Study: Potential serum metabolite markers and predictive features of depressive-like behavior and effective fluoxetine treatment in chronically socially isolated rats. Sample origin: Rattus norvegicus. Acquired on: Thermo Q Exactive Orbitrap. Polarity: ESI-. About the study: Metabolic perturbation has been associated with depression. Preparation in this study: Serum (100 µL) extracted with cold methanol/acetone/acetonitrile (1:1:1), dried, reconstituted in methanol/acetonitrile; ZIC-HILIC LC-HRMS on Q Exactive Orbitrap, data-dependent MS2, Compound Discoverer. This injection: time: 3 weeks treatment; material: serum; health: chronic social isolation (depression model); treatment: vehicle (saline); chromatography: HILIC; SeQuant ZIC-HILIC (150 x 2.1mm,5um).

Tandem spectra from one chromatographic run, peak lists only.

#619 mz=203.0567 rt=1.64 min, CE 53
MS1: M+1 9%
87.0095:999 108.0228:826 115.0414:463 79.9576:360 123.0466:328 91.9758:219 99.9999:155 184.0906:149 147.9819:141 141.0574:136 133.9879:134

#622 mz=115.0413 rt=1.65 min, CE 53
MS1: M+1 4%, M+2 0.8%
115.0415:999 87.0458:154 71.0503:66 61.0759:43

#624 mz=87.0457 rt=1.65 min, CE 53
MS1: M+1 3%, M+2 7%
87.0457:999 69.0346:91

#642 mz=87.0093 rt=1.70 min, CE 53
87.0092:999 69.0345:878 53.9859:190

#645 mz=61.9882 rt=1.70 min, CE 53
61.9883:999

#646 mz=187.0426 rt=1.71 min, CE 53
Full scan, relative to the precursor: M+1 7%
115.0222:999 187.0428:652 107.0516:109 62.9345:34

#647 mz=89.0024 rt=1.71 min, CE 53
71.0139:999 87.0096:551

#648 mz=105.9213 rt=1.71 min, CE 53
105.9214:999 77.7889:34 78.1944:32 79.7127:31 59.1727:27

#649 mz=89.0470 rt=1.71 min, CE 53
71.0140:999 87.0095:612

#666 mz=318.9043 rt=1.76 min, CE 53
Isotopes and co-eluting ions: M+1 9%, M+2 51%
91.9752:999 219.3934:875 102.4170:871 130.2673:825 85.8029:802 81.3552:763 84.6730:750 96.8210:745 67.8758:707 52.2782:656 51.9799:640 51.7431:613

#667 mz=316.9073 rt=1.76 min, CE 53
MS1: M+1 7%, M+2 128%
205.4017:999 243.4462:947 85.2509:879 91.4086:822 87.9838:807 54.2088:776 95.1057:753 68.5927:731 67.3569:730 56.9608:724 84.1287:714 58.3795:688

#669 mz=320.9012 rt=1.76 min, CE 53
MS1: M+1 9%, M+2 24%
119.0517:999 121.0307:885 93.0354:717 314.3509:371 135.0462:370 79.9576:363 100.0393:344 274.1451:338 264.7545:334 122.0186:302 77.9330:263 51.0625:245

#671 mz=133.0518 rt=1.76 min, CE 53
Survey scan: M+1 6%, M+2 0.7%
72.9932:999 75.0091:682 73.9967:636 76.0121:424 79.9575:379 91.9741:317 78.8929:301 52.9751:264

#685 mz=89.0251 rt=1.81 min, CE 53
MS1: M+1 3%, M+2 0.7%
89.0251:999 71.0139:29 87.0094:16

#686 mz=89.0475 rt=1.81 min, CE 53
71.0139:999 87.0094:813

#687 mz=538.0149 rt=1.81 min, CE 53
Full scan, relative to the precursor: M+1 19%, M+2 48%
318.9059:999 91.9738:898 129.9627:465 66.1490:426 65.6119:408 242.7077:405

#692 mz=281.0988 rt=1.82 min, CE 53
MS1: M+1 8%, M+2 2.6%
61.9883:999 66.0351:435 91.9765:409 181.1283:324 124.0337:308 143.0289:302 61.9629:289

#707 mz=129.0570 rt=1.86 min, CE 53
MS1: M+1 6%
85.0300:999 129.0571:367 101.0256:305 91.9755:120 91.9501:61

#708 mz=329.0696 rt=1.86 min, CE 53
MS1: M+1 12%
79.9576:999 329.0698:908 135.0465:776 205.1240:482 215.0030:426 107.0519:321 161.0733:296 75.0090:290 320.8549:268 91.9731:253 69.0342:230 326.7816:211 120.9618:204 125.9473:203 65.0443:201 91.9783:201 85.0783:182

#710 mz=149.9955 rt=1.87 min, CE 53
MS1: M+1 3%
149.9952:999 71.1043:850 72.0630:836 72.0360:805

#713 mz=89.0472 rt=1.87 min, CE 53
71.0138:999 87.0093:722

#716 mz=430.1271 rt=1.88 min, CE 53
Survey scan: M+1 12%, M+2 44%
91.9724:999 226.2534:666 135.9221:633 169.0784:612 77.9264:594 89.0946:568 68.9344:562 62.0681:527

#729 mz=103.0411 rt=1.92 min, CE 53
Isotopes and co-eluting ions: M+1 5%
103.0411:999 57.0344:941 59.0136:723 73.0296:323 98.0793:65

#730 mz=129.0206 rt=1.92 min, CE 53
85.0300:999 129.0206:409 120.0982:359 101.0253:340

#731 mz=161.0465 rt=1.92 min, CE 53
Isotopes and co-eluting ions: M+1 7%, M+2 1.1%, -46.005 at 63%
87.0094:999 99.0462:130 161.0464:82 73.0295:49 91.9766:47 59.0137:32 122.8542:28 88.8674:27 52.0744:21

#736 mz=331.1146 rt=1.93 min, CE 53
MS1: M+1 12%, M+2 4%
89.0253:999 175.9346:151 91.9749:150 128.8514:150 66.0526:135 115.9216:129 74.0647:125 57.8953:122 100.1139:110 60.0837:103

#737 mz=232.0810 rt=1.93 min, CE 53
74.0250:999 75.0284:208 232.0816:139 157.0504:46 75.0221:45 158.9029:30 78.9195:28 78.0387:28

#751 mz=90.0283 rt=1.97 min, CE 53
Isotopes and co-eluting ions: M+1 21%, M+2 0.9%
90.0284:999 72.0172:32 88.0127:22 69.9048:9

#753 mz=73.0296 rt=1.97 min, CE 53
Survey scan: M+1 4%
73.0296:999 55.0187:173

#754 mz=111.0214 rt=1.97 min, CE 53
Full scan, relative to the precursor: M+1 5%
111.0214:999 91.9762:85 106.9579:70 94.9482:57

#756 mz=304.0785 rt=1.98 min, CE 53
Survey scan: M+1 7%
79.9578:999 61.9882:659 80.9657:400 105.9825:219

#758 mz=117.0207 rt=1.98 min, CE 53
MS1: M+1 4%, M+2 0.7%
74.0329:999 73.0297:289 91.9767:190 70.9145:90

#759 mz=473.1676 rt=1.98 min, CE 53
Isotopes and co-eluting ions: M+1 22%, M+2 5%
74.0248:999 304.5459:455 140.7321:423 63.7947:419 217.4429:396 180.6160:371 70.8036:339 50.2317:327

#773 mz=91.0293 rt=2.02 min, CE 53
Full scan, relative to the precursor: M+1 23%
91.0292:999 89.4667:70 64.9682:66

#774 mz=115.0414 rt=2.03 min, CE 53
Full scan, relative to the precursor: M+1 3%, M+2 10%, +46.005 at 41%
70.5541:999

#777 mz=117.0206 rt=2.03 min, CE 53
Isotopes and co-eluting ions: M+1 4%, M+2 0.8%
75.0336:999 73.0294:880 113.1673:188 96.4235:172 56.6926:172 73.4545:167 51.6424:164 64.2611:151 57.0448:132 50.6600:127

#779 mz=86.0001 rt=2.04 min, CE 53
86.0001:999 74.8789:186 61.5167:184 82.2506:168 50.7333:145

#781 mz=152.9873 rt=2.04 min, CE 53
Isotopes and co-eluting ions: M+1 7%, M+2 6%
79.9577:999 96.9612:415 152.9876:362 80.9656:263 109.0310:128

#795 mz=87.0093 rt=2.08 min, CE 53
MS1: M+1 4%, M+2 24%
87.0095:999 83.5250:269 84.4602:269 69.2306:256 82.7414:238 61.6252:208

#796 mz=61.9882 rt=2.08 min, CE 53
61.9883:999

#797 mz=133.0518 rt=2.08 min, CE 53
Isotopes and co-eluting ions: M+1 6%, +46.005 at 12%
133.0520:999 69.0346:530 59.0136:300 72.9933:265 71.0141:237 75.0091:136

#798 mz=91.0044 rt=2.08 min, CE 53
56.4666:999 77.6344:981 56.4110:917 65.3161:911 55.1630:888 71.4186:864 53.3956:777

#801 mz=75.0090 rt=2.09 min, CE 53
75.0090:999 63.1078:102 70.0601:89 58.8080:86 50.9523:78 52.5501:77

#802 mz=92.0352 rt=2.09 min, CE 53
92.0353:999 50.3137:267 77.2612:250 57.3440:243 70.9270:239 67.6146:235 52.2766:222

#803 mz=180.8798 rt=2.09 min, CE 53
57.9755:999 180.8792:173 116.9363:165 59.9713:140 102.1325:79

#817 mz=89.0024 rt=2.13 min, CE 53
71.0139:999 87.0092:643

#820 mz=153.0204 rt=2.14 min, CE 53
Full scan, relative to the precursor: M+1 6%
108.0230:999 109.0308:424 153.0208:251 79.9578:52 120.9833:42 131.0166:39 86.9465:33

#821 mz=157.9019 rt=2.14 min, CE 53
99.9267:999 57.9755:521 157.9021:509 131.9230:171 60.9973:62 119.0961:61 127.1353:56 64.0195:50

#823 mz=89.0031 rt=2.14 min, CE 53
71.0139:999 87.0094:623

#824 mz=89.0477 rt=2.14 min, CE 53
71.0139:999 87.0094:646

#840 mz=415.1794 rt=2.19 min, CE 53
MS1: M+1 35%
96.9611:999 415.1807:671 79.9578:257 264.9338:100 225.7491:88 65.0601:71

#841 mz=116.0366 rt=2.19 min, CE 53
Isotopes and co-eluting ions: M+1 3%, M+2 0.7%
74.0249:999 72.0455:124 116.0367:78

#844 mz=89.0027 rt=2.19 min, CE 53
71.0140:999 87.0094:595

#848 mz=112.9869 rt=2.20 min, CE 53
68.9957:999 63.0727:323 51.0779:322

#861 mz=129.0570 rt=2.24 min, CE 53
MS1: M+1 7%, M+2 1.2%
129.0570:999 91.4378:623 83.4332:595 67.9976:531 62.7183:502

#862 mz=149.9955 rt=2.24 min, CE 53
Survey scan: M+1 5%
149.9954:999 106.0057:856 140.0407:644 59.9275:580

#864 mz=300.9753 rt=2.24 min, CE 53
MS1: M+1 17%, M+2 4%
101.0407:999 183.0458:726 300.9763:692 79.9576:404 80.9655:196 221.0190:138 81.9535:68 82.9612:50 127.0566:40 155.8348:39 56.9938:35

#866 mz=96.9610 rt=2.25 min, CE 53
96.9610:999 79.9576:365 91.9758:24 55.0479:13

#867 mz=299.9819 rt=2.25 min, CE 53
184.0495:999 102.0441:882 79.9578:666 101.0408:586 80.9660:385 299.9818:383 220.0265:263 183.0451:198 230.9196:177 70.9293:146 60.0025:136

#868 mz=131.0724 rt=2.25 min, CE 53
131.0725:999 85.0666:964 75.1189:371 95.4972:349 67.5501:339 50.7992:324 62.9405:319 56.7838:284 58.7335:281 56.5479:265

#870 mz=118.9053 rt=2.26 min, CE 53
91.9741:999 59.8824:959 71.0599:887 52.6471:767

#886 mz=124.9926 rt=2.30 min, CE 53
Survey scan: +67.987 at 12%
96.9610:999 79.9577:259 124.9926:216 68.7820:25 84.1366:23

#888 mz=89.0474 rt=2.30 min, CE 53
71.0139:999 87.0094:758
